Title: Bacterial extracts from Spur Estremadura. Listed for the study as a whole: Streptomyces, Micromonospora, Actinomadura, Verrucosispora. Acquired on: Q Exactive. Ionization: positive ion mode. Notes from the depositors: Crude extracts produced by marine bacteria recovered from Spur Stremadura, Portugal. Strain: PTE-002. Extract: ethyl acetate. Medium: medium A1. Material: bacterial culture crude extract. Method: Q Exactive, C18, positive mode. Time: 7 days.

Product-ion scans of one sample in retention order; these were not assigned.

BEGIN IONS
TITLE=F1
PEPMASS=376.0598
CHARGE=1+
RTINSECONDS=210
344.191 2
331.002 10
307.050 2
294.043 5
289.040 5
288.028 2
266.047 16
254.995 6
252.997 14
211.145 3
176.989 25
174.992 10
165.019 4
144.048 5
98.985 100
87.045 2
END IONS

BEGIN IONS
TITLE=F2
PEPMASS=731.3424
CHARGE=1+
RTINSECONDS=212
521.206 15
516.228 4
493.211 100
475.200 17
352.095 4
329.079 71
328.084 2
311.069 71
301.084 3
285.089 31
283.073 8
281.058 9
267.079 31
241.027 3
224.996 3
195.022 2
193.133 3
187.017 3
END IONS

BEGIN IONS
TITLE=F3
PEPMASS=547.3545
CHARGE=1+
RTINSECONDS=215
547.354 17
358.255 100
331.117 2
314.110 6
313.107 7
274.161 3
245.190 7
234.129 3
189.128 7
175.112 11
161.096 12
147.081 3
89.060 3
84.960 3
END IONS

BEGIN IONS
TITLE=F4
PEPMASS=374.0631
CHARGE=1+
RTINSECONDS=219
329.004 8
252.997 15
251.000 7
176.989 12
174.992 26
98.985 100
END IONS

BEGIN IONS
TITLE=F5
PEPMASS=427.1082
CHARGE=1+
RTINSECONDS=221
356.267 3
345.053 75
317.058 100
301.063 21
299.047 11
271.053 2
END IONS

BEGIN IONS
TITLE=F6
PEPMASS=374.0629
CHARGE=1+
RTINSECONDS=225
329.005 10
328.103 2
306.121 11
252.997 14
251.000 8
217.096 3
176.989 12
174.992 22
158.060 3
98.985 100
END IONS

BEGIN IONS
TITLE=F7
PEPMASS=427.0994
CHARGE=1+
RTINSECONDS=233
381.085 30
345.053 48
340.074 2
337.059 2
317.058 100
311.043 7
301.063 9
299.047 6
293.033 8
249.007 3
181.038 5
163.028 28
145.017 5
119.002 3
100.991 3
END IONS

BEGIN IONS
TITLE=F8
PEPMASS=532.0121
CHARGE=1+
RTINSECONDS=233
464.036 3
462.988 13
444.978 36
418.998 5
406.997 7
396.051 14
383.067 2
345.053 46
317.058 100
301.063 7
299.048 7
282.883 5
264.872 13
264.847 3
264.009 2
256.827 2
233.152 2
226.893 6
209.129 2
208.883 3
190.049 3
137.116 2
136.068 2
97.930 2
89.061 2
83.014 2
END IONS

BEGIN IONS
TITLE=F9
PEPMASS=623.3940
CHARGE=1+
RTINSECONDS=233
434.290 100
383.069 3
374.269 2
245.190 11
227.179 2
203.143 4
189.127 17
188.092 2
175.112 36
171.118 2
161.096 37
147.117 2
147.080 11
133.102 3
133.065 2
119.085 3
105.070 4
91.055 2
87.045 4
END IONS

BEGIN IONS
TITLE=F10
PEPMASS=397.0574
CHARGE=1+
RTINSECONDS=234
397.058 73
335.021 8
333.096 3
309.004 6
265.013 3
205.015 3
202.016 3
179.000 100
176.984 8
160.989 19
158.974 3
149.023 2
134.974 10
132.958 5
116.964 27
END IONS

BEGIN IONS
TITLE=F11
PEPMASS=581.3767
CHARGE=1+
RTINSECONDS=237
434.290 46
392.279 100
245.190 12
227.180 2
203.143 5
189.127 18
175.112 34
171.116 2
161.096 47
151.076 3
147.117 2
147.080 13
146.081 3
133.101 3
119.086 2
105.070 4
87.045 4
END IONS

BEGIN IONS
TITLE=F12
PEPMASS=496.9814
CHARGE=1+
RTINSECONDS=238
496.983 50
452.994 32
426.940 6
409.982 10
408.931 5
392.280 100
337.974 11
332.259 16
320.972 7
318.956 28
308.935 4
306.241 7
306.123 7
304.976 10
296.938 14
293.010 24
292.941 6
282.062 8
278.955 4
278.924 34
252.908 6
250.929 27
250.894 37
234.897 4
232.883 8
226.893 5
222.898 7
208.883 5
207.031 5
206.904 10
204.995 7
180.887 14
178.979 8
176.055 4
133.028 8
87.045 19
END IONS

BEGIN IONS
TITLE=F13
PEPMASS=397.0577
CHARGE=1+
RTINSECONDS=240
397.058 75
335.021 8
309.005 6
265.014 3
249.042 2
205.016 4
202.016 3
179.000 100
176.984 8
160.989 18
158.974 3
149.023 2
134.974 12
132.958 5
116.964 23
90.948 2
END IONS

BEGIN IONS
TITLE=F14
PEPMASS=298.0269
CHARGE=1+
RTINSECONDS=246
275.011 18
257.001 24
251.995 2
231.021 5
208.006 3
197.985 3
193.990 10
189.995 100
179.974 3
169.990 2
165.995 11
151.979 11
87.045 3
END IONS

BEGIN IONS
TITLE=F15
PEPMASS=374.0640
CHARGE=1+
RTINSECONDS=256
346.045 4
337.712 3
333.038 19
329.004 9
328.131 4
315.039 19
313.022 15
305.043 28
303.027 10
293.213 3
293.007 5
289.053 4
287.034 4
274.997 18
271.000 5
259.039 7
252.996 18
251.000 7
249.017 57
235.001 8
203.012 23
191.996 9
191.034 11
176.989 14
174.992 27
150.054 5
149.024 8
132.101 3
131.070 3
130.064 4
105.070 5
103.039 3
98.985 100
90.977 4
89.060 3
87.045 14
END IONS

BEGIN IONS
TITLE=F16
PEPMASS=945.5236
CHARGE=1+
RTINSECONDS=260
945.523 100
696.493 3
551.303 22
533.293 7
493.261 38
475.253 9
435.217 13
317.156 3
285.043 3
246.058 3
80.085 2
END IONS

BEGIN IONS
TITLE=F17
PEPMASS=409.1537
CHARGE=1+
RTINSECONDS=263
368.126 7
345.111 100
327.100 41
317.116 4
301.121 32
299.105 18
297.089 4
283.110 18
245.058 4
243.043 3
241.026 2
227.048 2
213.032 4
209.165 7
87.045 4
END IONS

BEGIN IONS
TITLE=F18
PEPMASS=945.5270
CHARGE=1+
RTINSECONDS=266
945.525 100
766.181 5
653.177 4
632.240 4
551.304 35
533.292 5
493.262 50
475.249 15
445.368 4
435.219 14
417.209 6
379.654 4
361.965 4
317.158 5
106.972 3
92.976 3
91.919 4
76.897 3
END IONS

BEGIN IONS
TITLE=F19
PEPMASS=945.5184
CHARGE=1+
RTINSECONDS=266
945.523 100
551.304 31
493.262 42
475.253 14
435.222 11
317.158 4
314.201 3
97.943 3
95.986 3
89.929 3
END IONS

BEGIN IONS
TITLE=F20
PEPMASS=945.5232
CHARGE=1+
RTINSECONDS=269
945.524 100
609.339 6
581.152 5
551.304 45
533.288 8
508.957 5
493.262 52
475.250 17
440.002 6
435.222 11
435.129 5
417.210 8
317.157 5
222.875 4
217.903 5
208.202 4
160.033 4
152.803 5
END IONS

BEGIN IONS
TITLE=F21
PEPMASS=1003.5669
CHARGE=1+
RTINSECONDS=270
1003.566 100
944.251 5
819.746 6
609.340 8
551.302 29
533.294 8
493.263 28
199.094 6
76.071 5
END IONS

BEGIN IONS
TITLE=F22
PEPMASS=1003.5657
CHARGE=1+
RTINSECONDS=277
1003.565 100
998.702 4
772.918 3
652.542 3
609.343 16
609.073 4
551.304 38
533.292 14
493.314 3
493.261 32
475.253 4
341.156 4
246.786 4
199.095 4
END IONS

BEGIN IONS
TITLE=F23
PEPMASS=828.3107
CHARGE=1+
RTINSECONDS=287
828.307 21
281.102 3
193.049 12
149.023 13
102.092 100
89.060 5
END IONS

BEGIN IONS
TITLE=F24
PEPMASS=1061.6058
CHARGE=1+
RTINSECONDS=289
1061.608 100
667.365 6
615.396 6
609.344 19
551.298 31
493.262 25
489.321 5
475.661 5
475.253 7
428.881 5
102.879 4
END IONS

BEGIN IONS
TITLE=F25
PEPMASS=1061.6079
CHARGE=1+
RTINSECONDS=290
1061.608 100
1043.227 7
609.346 22
598.252 6
551.299 39
533.292 10
494.758 6
493.259 24
329.192 7
198.954 5
113.958 5
106.874 4
END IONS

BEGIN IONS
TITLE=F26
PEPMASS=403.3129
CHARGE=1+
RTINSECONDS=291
403.313 79
358.255 100
288.176 3
274.161 2
245.190 3
189.127 3
175.112 12
161.096 6
87.045 4
END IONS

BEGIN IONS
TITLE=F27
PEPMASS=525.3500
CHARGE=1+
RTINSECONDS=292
392.279 3
378.264 100
378.230 6
356.238 3
336.216 20
231.174 9
189.127 29
175.112 44
161.096 28
147.080 7
146.081 3
119.086 2
105.070 2
87.045 8
END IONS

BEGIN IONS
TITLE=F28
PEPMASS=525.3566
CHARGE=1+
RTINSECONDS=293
465.223 2
392.279 3
378.264 100
359.261 2
336.217 13
231.174 8
189.127 20
175.112 46
161.096 22
147.080 7
146.081 3
87.045 10
END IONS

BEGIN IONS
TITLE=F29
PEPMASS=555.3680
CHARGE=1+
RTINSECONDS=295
434.290 10
408.276 100
392.279 44
245.190 6
203.144 3
189.127 11
175.112 24
164.093 3
161.096 28
151.076 2
147.080 10
119.086 2
105.070 3
87.044 3
END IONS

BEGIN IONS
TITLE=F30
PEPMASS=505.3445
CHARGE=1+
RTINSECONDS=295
505.344 32
358.255 100
288.176 4
274.160 3
245.190 3
189.127 3
175.112 16
161.096 8
147.080 2
END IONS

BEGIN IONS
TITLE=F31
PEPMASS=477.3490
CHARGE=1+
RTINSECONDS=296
477.351 60
431.116 3
372.270 100
288.176 2
274.161 9
259.205 4
234.129 4
189.127 2
175.112 8
161.096 11
END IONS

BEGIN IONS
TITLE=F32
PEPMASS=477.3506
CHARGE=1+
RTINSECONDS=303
477.350 69
372.270 100
360.260 3
358.255 17
288.177 3
274.161 5
259.206 8
234.129 13
203.143 4
189.127 5
175.112 7
161.096 12
147.080 3
114.072 3
END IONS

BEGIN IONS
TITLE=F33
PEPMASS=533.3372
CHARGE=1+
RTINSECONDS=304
533.341 14
344.239 100
343.243 3
282.105 3
281.101 3
238.079 2
237.075 2
231.174 5
193.049 2
189.128 3
175.112 15
161.096 13
147.080 2
END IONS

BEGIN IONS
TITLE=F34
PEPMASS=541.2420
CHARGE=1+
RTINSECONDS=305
541.240 75
505.263 4
394.285 100
393.283 48
392.279 22
247.196 3
246.193 5
245.190 3
191.134 3
190.131 8
189.127 9
177.117 8
177.100 7
176.115 23
175.112 26
165.095 4
164.093 15
163.102 4
162.099 11
161.096 15
148.084 4
147.080 7
146.081 3
135.080 2
87.045 4
END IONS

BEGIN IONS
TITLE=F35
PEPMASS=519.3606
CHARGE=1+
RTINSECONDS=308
519.360 40
372.270 100
288.176 4
274.161 10
259.205 3
234.129 4
203.143 2
189.127 3
175.112 9
161.096 15
END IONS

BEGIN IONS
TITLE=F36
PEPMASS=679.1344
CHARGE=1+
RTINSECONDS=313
633.126 15
397.058 72
353.031 8
335.021 8
309.005 9
205.016 3
202.016 4
193.049 6
179.000 100
176.984 5
160.989 13
149.023 3
134.974 7
132.958 3
116.964 13
END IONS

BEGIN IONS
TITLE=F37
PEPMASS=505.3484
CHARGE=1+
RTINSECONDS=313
505.352 32
358.255 100
245.190 12
234.129 6
189.127 7
175.112 8
161.096 15
147.080 4
121.065 2
114.072 3
END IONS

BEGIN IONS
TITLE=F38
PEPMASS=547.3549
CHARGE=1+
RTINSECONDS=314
547.355 16
358.255 100
357.258 2
274.160 3
245.190 5
189.127 6
175.112 8
161.096 13
147.080 3
END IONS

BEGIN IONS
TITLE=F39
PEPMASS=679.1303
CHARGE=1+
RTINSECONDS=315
633.126 14
397.058 70
353.031 8
335.021 9
309.005 8
265.015 2
205.016 3
202.016 4
193.050 6
179.000 100
176.984 6
160.989 13
149.023 5
134.974 7
132.958 2
116.964 13
END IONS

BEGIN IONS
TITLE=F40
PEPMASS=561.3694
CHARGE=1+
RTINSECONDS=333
561.371 25
456.272 7
372.273 100
371.274 2
288.177 3
274.161 5
259.205 10
234.129 16
203.143 5
189.127 6
175.112 8
161.096 15
147.080 5
121.065 4
114.072 5
END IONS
